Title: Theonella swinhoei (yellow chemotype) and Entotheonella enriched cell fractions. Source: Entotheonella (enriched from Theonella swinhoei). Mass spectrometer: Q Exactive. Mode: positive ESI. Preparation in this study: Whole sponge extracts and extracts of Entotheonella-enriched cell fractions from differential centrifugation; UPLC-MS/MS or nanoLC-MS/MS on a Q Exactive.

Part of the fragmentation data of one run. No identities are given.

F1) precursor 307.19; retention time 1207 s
ProductMz	Rel. Int.
71.0863	7
98.9847	3
149.0233	100
150.0266	10
157.0861	3
158.0893	3
177.0546	17
178.0579	2

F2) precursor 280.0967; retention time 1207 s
ProductMz	Rel. Int.
57.0707	17
72.9377	3
81.0008	2
81.0705	3
90.9482	7
95.0861	3
105.0339	4
116.9475	2
116.9636	2
118.9429	45
136.9532	40
148.9898	3
149.0233	100
150.0266	10
160.9895	41
161.9921	3
167.0337	3
177.0049	3
179.0001	98
180.0026	7
197.0107	4
230.8684	3

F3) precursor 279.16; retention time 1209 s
ProductMz	Rel. Int.
81.0009	10
90.9483	3
95.0860	2
109.0319	11
118.9428	15
136.9532	12
149.0233	86
150.0267	8
151.0785	2
160.9895	41
161.9916	2
167.0338	3
171.1379	2
177.0049	4
179.0001	100
180.0026	6
197.0107	4
230.8679	2

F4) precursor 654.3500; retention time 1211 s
ProductMz	Rel. Int.
103.0758	2
105.0340	18
113.0601	100
114.0634	7
125.0000	2
133.0861	13
149.0598	2
151.1118	3
169.1011	5
173.0597	8
175.0756	4
179.1065	2
197.0961	5
197.1170	3
215.1067	3
225.0914	4
227.2005	23
228.2039	3
241.1435	2
287.1275	3
525.1793	3
581.2427	4

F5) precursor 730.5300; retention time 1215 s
ProductMz	Rel. Int.
167.0708	10
169.1010	9
173.0598	31
175.0755	14
386.3266	9
430.3528	15
448.3631	21
474.3790	15
492.3895	34
493.3930	11
518.4045	9
536.4162	35
537.4191	12
558.3486	10
580.4420	30
581.4453	11
624.4683	25
668.4948	21
669.4980	9
712.5206	58
713.5234	25
730.5312	100

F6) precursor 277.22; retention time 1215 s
ProductMz	Rel. Int.
81.0009	16
109.0319	19
123.0476	3
129.0547	2
149.0234	100
151.0784	3
158.9941	5
161.0986	2
171.1380	18
172.1413	2
176.9848	3
177.0050	11
193.1254	3
219.0478	2
221.1170	2
235.1691	2
249.1878	4

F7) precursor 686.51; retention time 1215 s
ProductMz	Rel. Int.
167.0703	12
173.0598	38
175.0756	15
225.0429	13
227.2005	16
239.0952	12
255.2311	13
359.0283	51
360.0290	22
361.0263	17
404.3374	11
430.3530	16
448.3632	29
474.3790	12
492.3895	30
514.3217	12
536.4158	25
580.4423	20
624.4686	20
668.4946	57
669.4974	26
686.5050	100

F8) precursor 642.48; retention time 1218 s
ProductMz	Rel. Int.
133.0860	51
167.0702	16
169.1009	12
173.0597	45
175.0756	22
177.1126	13
179.1067	15
197.1171	14
227.2004	49
239.1271	12
255.2314	34
360.3107	12
404.3365	18
430.3533	17
448.3632	31
470.2963	12
492.3894	22
536.4156	15
580.4409	20
624.4680	64
625.4708	25
642.4784	100

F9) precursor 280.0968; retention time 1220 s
ProductMz	Rel. Int.
57.0707	10
72.9378	3
90.9483	7
116.9476	2
116.9636	2
118.9429	53
131.9871	2
136.9532	39
148.9899	2
149.0233	62
150.0267	6
160.9895	48
161.9922	3
177.0049	4
179.0001	100
180.0025	7
197.0108	3
230.8683	3

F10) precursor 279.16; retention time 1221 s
ProductMz	Rel. Int.
81.0009	8
90.9482	2
109.0319	9
118.9428	16
136.9532	13
149.0233	67
150.0267	7
158.9942	2
160.9895	45
161.9920	2
171.1379	4
177.0050	5
179.0001	100
180.0027	6
197.0107	4
230.8683	3

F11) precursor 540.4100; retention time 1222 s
ProductMz	Rel. Int.
113.0601	18
133.0860	8
171.1379	18
173.0598	4
175.0756	2
199.1693	7
227.2004	100
228.2038	16
299.0618	4
300.0620	3
301.0591	5
316.2843	3
360.3104	4
404.3363	3
409.1624	3
430.3522	3
474.3790	3

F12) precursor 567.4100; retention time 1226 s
ProductMz	Rel. Int.
133.0860	20
151.1116	3
167.0705	5
169.1010	4
173.0598	13
175.0754	7
177.1124	4
179.1065	4
197.0963	4
197.1174	4
199.1693	7
215.1068	3
227.2005	100
228.2039	16
241.1437	4
243.1014	3
285.1110	4
409.1617	5
425.8274	6
443.8377	3
481.8169	3
489.3394	7

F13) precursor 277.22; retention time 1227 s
ProductMz	Rel. Int.
81.0009	16
109.0319	19
123.0475	3
129.0547	2
149.0234	100
151.0786	3
158.9942	4
161.0987	2
167.0341	2
171.1380	7
176.9849	2
177.0050	9
193.1256	3
219.0481	2
221.1170	2
235.1690	2
249.1878	4

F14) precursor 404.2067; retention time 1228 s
ProductMz	Rel. Int.
69.0343	16
81.0341	2
83.0498	5
85.0290	4
93.0704	7
105.0703	100
106.0736	9
111.0444	6
119.0495	15
121.0651	53
122.0684	5
129.0548	8
147.0651	6

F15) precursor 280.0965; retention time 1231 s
ProductMz	Rel. Int.
57.0708	14
72.9379	3
81.0010	2
81.0705	3
90.9483	6
95.0861	3
116.9477	2
116.9638	2
118.9429	51
131.9871	2
136.9533	40
148.9899	2
149.0234	90
150.0267	9
160.9896	43
161.9921	3
177.0048	4
179.0002	100
180.0027	8
197.0107	4
230.8682	3

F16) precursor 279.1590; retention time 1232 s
ProductMz	Rel. Int.
57.0708	18
72.9378	3
81.0009	13
81.0704	2
90.9483	6
95.0861	3
109.0319	14
116.9476	3
116.9636	2
118.9429	49
131.9873	2
136.9532	35
149.0234	99
150.0267	10
160.9895	48
161.9921	3
171.1379	3
177.0049	4
179.0001	100
180.0024	6
197.0106	4
230.8684	3

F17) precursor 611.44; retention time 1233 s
ProductMz	Rel. Int.
133.0861	20
167.0555	10
169.1010	6
173.0598	18
175.0756	9
179.1066	7
197.0962	6
197.1172	7
227.2005	100
228.2039	16
239.0948	23
285.0095	39
286.0097	10
299.0615	26
300.0620	8
303.0197	7
344.9763	6
355.0697	45
356.0703	17
357.0681	11
409.1617	14
418.9950	9

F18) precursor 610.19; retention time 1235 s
ProductMz	Rel. Int.
133.0861	20
167.0557	9
173.0598	14
175.0756	7
179.1067	5
197.1175	6
227.2006	100
228.2039	10
239.0950	22
239.1277	5
241.1437	6
285.0096	34
286.0098	7
299.0616	23
300.0619	6
303.0202	6
344.9765	5
355.0698	42
356.0705	13
357.0684	6
409.1620	18
418.9953	11

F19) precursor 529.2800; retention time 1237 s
ProductMz	Rel. Int.
113.0601	20
133.0860	9
144.1747	1
167.0708	1
171.1379	1
173.0597	4
175.0756	2
177.1126	2
184.0737	1
227.2005	4
228.2039	4
316.2838	2
360.3106	3
386.3258	2
404.3380	2
409.1622	28
410.1653	9
411.1678	2
430.3521	2
433.7943	1
474.3789	2
529.2773	100

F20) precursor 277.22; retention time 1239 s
ProductMz	Rel. Int.
81.0009	16
109.0319	19
123.0475	3
129.0547	3
149.0234	100
151.0785	3
158.9942	6
161.0988	3
171.1380	3
176.9849	2
177.0049	12
193.1255	3
219.0478	3
249.1879	4

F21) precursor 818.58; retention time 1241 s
ProductMz	Rel. Int.
173.0598	21
175.0756	11
386.3257	10
430.3523	15
474.3785	18
492.3896	17
518.4055	11
536.4159	30
537.4194	10
580.4421	42
581.4453	16
624.4683	48
625.4716	19
646.4008	9
668.4942	45
669.4977	18
712.5203	29
713.5244	12
756.5472	17
800.5734	37
801.5757	18
818.5837	100

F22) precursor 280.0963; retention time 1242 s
ProductMz	Rel. Int.
57.0707	12
72.9378	3
74.9534	2
89.9404	2
90.9482	6
95.0861	2
116.9475	2
116.9637	2
118.9429	53
119.0495	2
131.9870	2
136.9533	38
148.9907	3
149.0234	67
150.0267	7
160.9895	46
161.9920	3
177.0049	4
179.0001	100
180.0027	8
197.0108	3
230.8681	3

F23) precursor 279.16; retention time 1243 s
ProductMz	Rel. Int.
81.0009	7
90.9482	3
109.0319	7
116.9636	2
118.9429	17
136.9532	13
149.0234	55
150.0267	5
158.9942	2
160.9895	45
161.9921	2
177.0049	5
179.0001	100
180.0026	6
197.0108	3
230.8681	3

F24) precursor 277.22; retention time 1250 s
ProductMz	Rel. Int.
81.0009	16
109.0319	19
123.0475	3
129.0546	2
149.0233	100
151.0785	3
158.9941	5
161.0987	2
171.1379	4
176.9848	3
177.0049	10
193.1254	3
219.0477	3
235.1691	3
249.1879	4

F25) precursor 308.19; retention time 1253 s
ProductMz	Rel. Int.
71.0863	5
98.9847	2
149.0233	100
150.0266	10
177.0546	17
250.1776	4

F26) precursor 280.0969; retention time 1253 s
ProductMz	Rel. Int.
57.0707	11
72.9378	3
81.0705	2
89.9403	2
90.9482	7
95.0860	3
116.9474	2
116.9636	2
118.9428	54
130.9791	2
131.9870	2
136.9532	38
149.0233	65
150.0266	7
158.9940	2
160.9894	49
161.9919	3
177.0049	4
179.0000	100
180.0026	7
197.0107	3
230.8680	3

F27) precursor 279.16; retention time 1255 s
ProductMz	Rel. Int.
81.0008	6
90.9482	3
109.0319	7
116.9636	2
118.9428	17
136.9532	13
149.0233	52
150.0266	5
158.9942	2
160.9894	46
161.9920	3
177.0048	5
179.0000	100
180.0026	6
197.0107	3
230.8682	3

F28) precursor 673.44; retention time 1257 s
ProductMz	Rel. Int.
149.0598	3
167.0702	4
169.1010	4
171.1379	77
172.1412	9
173.0596	14
175.0755	7
177.1124	3
179.1064	3
195.0807	3
197.0963	3
197.1173	3
199.1691	4
211.1484	2
217.0855	2
219.1012	2
227.2004	100
228.2038	17
239.1276	4
241.1425	4
285.1109	3
553.3497	4

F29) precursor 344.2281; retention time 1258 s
ProductMz	Rel. Int.
89.0603	12
98.9847	100
116.9951	3
133.0861	5
174.9922	15
176.9891	3

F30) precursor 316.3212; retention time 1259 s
ProductMz	Rel. Int.
57.0707	18
69.0706	8
70.0659	5
71.0863	13
81.0705	10
83.0498	5
83.0862	9
85.1018	8
88.0763	18
89.0602	7
91.0547	5
95.0861	10
97.1017	6
106.0867	38
109.1016	10
121.0651	4
121.1014	5
123.1171	11
133.1014	5
197.1173	4
298.3102	5
316.3207	100

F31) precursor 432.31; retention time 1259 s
ProductMz	Rel. Int.
91.0546	3
98.9846	13
107.0859	7
111.0444	3
119.0858	100
120.0891	11
129.0548	5
133.0650	3
133.0860	12
135.0805	44
136.0838	5
147.0651	4
177.1125	3
316.2836	2
360.3107	2

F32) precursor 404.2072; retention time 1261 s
ProductMz	Rel. Int.
69.0343	16
81.0341	2
83.0498	5
85.0291	4
87.0447	2
89.0603	2
93.0704	7
99.0446	2
105.0342	2
105.0703	100
106.0736	9
111.0445	7
119.0495	15
121.0651	53
122.0684	5
129.0548	9
147.0652	5

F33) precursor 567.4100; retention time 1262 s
ProductMz	Rel. Int.
133.0861	12
167.0703	2
169.1011	3
173.0598	8
175.0756	4
177.1126	2
179.1066	2
197.0965	2
197.1174	3
199.1694	6
227.2006	100
228.2040	17
239.1268	2
241.1437	2
243.1013	3
425.8278	4
481.8158	2
489.3399	5

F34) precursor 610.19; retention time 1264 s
ProductMz	Rel. Int.
133.0861	23
167.0556	12
169.0260	6
173.0598	16
175.0754	14
177.1124	6
227.2005	100
228.2039	10
239.0949	29
240.0952	6
285.0096	44
286.0098	9
299.0616	32
300.0623	8
303.0200	8
344.9762	7
355.0698	57
356.0704	19
357.0685	8
418.9951	13
607.3674	9
608.3704	20

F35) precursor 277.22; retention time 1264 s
ProductMz	Rel. Int.
81.0009	15
109.0319	18
123.0475	3
129.0547	3
149.0233	100
151.0784	3
158.9942	6
161.0986	2
176.9849	3
177.0050	13
193.1254	3
219.0479	3
249.1878	4

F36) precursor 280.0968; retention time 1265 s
ProductMz	Rel. Int.
57.0707	16
72.9378	3
81.0705	4
90.9482	6
95.0861	5
109.1015	2
116.9474	3
116.9637	3
118.9429	52
131.9870	2
136.9532	35
148.9899	3
149.0234	100
150.0267	10
160.9895	44
161.9920	3
177.0047	4
179.0001	95
180.0027	7
197.0108	4
226.8938	2
230.8679	4

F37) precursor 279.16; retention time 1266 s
ProductMz	Rel. Int.
81.0009	6
90.9482	3
109.0319	7
118.9428	17
136.9532	12
149.0233	54
150.0267	5
158.9941	2
160.9895	44
161.9919	2
177.0049	5
179.0001	100
180.0025	6
197.0106	3
230.8681	2

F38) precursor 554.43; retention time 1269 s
ProductMz	Rel. Int.
121.0652	2
133.0861	17
167.0704	3
169.1012	2
171.1379	2
173.0596	7
175.0755	4
177.1126	4
197.1174	2
227.2005	28
228.2040	5
255.2318	100
256.2351	17
316.2843	4
324.2167	2
360.3109	4
404.3373	3
437.1909	5
448.3627	3
536.4162	10
537.4197	3
554.4263	16

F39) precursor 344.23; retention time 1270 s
ProductMz	Rel. Int.
89.0603	12
98.9846	100
133.0860	9
174.9922	39
176.9890	8
250.9999	5
252.9970	3

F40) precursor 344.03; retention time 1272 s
ProductMz	Rel. Int.
89.0603	12
98.9846	100
133.0860	9
174.9921	39
176.9890	8
250.9999	5
252.9969	3

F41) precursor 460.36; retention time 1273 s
ProductMz	Rel. Int.
113.0601	8
125.0000	25
133.0861	21
144.1020	9
149.0449	10
167.0555	24
169.0261	13
225.0428	11
236.1491	74
237.1522	10
239.0943	4
299.0618	4
316.2841	5
332.2790	7
341.0171	6
342.9962	4
359.0281	100
360.3105	5
429.0882	4
442.3526	39
443.3556	12
460.3630	59

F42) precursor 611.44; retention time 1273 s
ProductMz	Rel. Int.
133.0861	20
167.0556	14
173.0598	18
175.0756	10
221.0841	8
227.2005	100
228.2039	17
239.0946	35
240.0950	9
268.9778	7
285.0095	52
286.0097	14
287.0069	9
299.0615	37
300.0619	10
303.0202	9
344.9767	9
355.0697	62
356.0704	24
357.0680	14
373.0804	7
418.9950	15

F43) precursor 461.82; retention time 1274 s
ProductMz	Rel. Int.
113.0599	6
125.0000	9
133.0859	13
144.1019	4
149.0448	11
167.0554	30
168.0555	4
223.0633	8
225.0428	11
236.1490	37
237.1521	5
299.0616	6
332.2792	5
341.0166	7
342.9955	6
359.0281	100
360.0285	36
360.3109	4
361.0259	19
429.0872	4
442.3523	16
443.3555	6

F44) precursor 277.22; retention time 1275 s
ProductMz	Rel. Int.
81.0009	15
109.0320	19
123.0476	3
129.0548	2
149.0234	100
151.0785	3
158.9943	5
161.0988	2
176.9850	3
177.0051	10
193.1254	3
219.0481	2
235.1692	2
249.1879	4

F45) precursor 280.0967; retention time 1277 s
ProductMz	Rel. Int.
57.0708	15
72.9378	3
81.0705	3
90.9483	6
95.0861	3
109.1016	2
116.9475	2
116.9637	2
118.9429	53
131.9871	3
136.9533	37
148.9911	2
149.0234	84
150.0268	8
160.9895	45
161.9918	3
177.0050	4
179.0002	100
180.0025	8
197.0107	3
230.8683	3

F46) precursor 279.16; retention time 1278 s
ProductMz	Rel. Int.
81.0009	9
90.9483	3
95.0861	2
109.0319	10
116.9637	2
118.9429	18
136.9533	12
149.0234	74
150.0267	7
158.9943	2
160.9895	46
161.9916	2
177.0048	5
179.0002	100
180.0026	7
197.0108	3
230.8682	3
249.1880	2

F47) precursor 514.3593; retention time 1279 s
ProductMz	Rel. Int.
89.0603	13
133.0860	5
171.1379	100
172.1412	12

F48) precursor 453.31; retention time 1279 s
ProductMz	Rel. Int.
98.9847	2
113.0603	3
129.0526	5
133.0862	7
171.1380	100
172.1413	12
199.1691	6
227.2005	34
228.2040	6
254.2473	3
272.2577	5
304.2480	3
313.2738	4
316.2844	8
318.2635	2
348.2742	3
360.3104	7
386.3270	2
404.3369	5
430.3512	3
448.3628	5

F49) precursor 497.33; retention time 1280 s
ProductMz	Rel. Int.
104.1075	4
133.0861	4
171.1380	100
172.1413	12
184.0735	8
199.1693	2
227.2006	12

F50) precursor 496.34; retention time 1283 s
ProductMz	Rel. Int.
103.0757	3
104.1075	11
113.0602	4
133.0861	6
171.1380	100
172.1411	10
184.0733	24
199.1691	6
227.2005	43
228.2039	7
477.8238	2

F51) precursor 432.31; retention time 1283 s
ProductMz	Rel. Int.
91.0547	2
98.9847	13
107.0860	7
111.0445	3
119.0858	100
120.0891	10
129.0549	5
133.0652	2
133.0861	12
135.0806	41
136.0839	4
147.0652	3
177.1119	2
316.2840	2

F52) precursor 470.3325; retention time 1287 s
ProductMz	Rel. Int.
57.0706	2
89.0603	11
133.0862	3
171.1380	100
172.1414	12

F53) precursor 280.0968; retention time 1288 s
ProductMz	Rel. Int.
57.0708	11
72.9378	3
81.0705	2
89.9405	2
90.9483	7
95.0861	3
109.1016	2
116.9637	3
118.9429	51
130.9792	2
131.9872	2
136.9533	40
148.9907	3
149.0234	68
150.0267	7
160.9896	48
161.9921	3
177.0050	4
179.0002	100
180.0027	7
197.0108	3
230.8681	3

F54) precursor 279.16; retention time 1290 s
ProductMz	Rel. Int.
81.0009	6
90.9483	3
109.0320	7
118.9429	17
131.9871	2
136.9533	13
149.0234	54
150.0267	5
158.9942	2
160.9896	46
161.9920	3
177.0048	5
179.0002	100
180.0026	6
197.0108	3
230.8684	3

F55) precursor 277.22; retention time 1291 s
ProductMz	Rel. Int.
81.0009	15
109.0319	18
123.0475	3
129.0547	3
137.0629	2
149.0234	100
151.0785	3
158.9942	5
161.0986	2
176.9850	3
177.0050	13
193.1254	3
219.0480	3
249.1876	4

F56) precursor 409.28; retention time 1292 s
ProductMz	Rel. Int.
89.0603	11
133.0860	4
149.0233	4
171.1380	100
172.1413	13
199.1692	3
227.2005	7
272.2582	2
316.2842	5
360.3108	4
404.3363	3

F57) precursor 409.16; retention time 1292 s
ProductMz	Rel. Int.
89.0603	11
133.0860	4
149.0234	3
171.1380	100
172.1413	12
199.1691	4
227.2005	7
272.2577	2
316.2844	5
360.3105	4
404.3370	3
409.1622	25

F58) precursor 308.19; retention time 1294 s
ProductMz	Rel. Int.
71.0863	5
98.9847	3
149.0233	100
150.0266	11
169.1221	2
177.0546	16
178.0579	2
207.0314	4

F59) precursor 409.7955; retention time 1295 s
ProductMz	Rel. Int.
80.9486	3
89.0603	14
113.0601	3
133.0860	3
171.1380	100
172.1413	12
199.1693	2
227.2003	4
272.2584	3
316.2841	5
360.3110	3

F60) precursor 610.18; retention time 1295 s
ProductMz	Rel. Int.
133.0860	12
167.0556	7
169.0261	4
173.0597	9
175.0757	4
221.0834	4
225.0427	3
227.2005	100
228.2039	11
239.0946	20
240.0952	4
285.0094	30
286.0097	6
299.0615	19
300.0619	5
303.0200	5
344.9765	5
355.0697	37
356.0705	12
357.0686	5
373.0807	4
418.9950	8
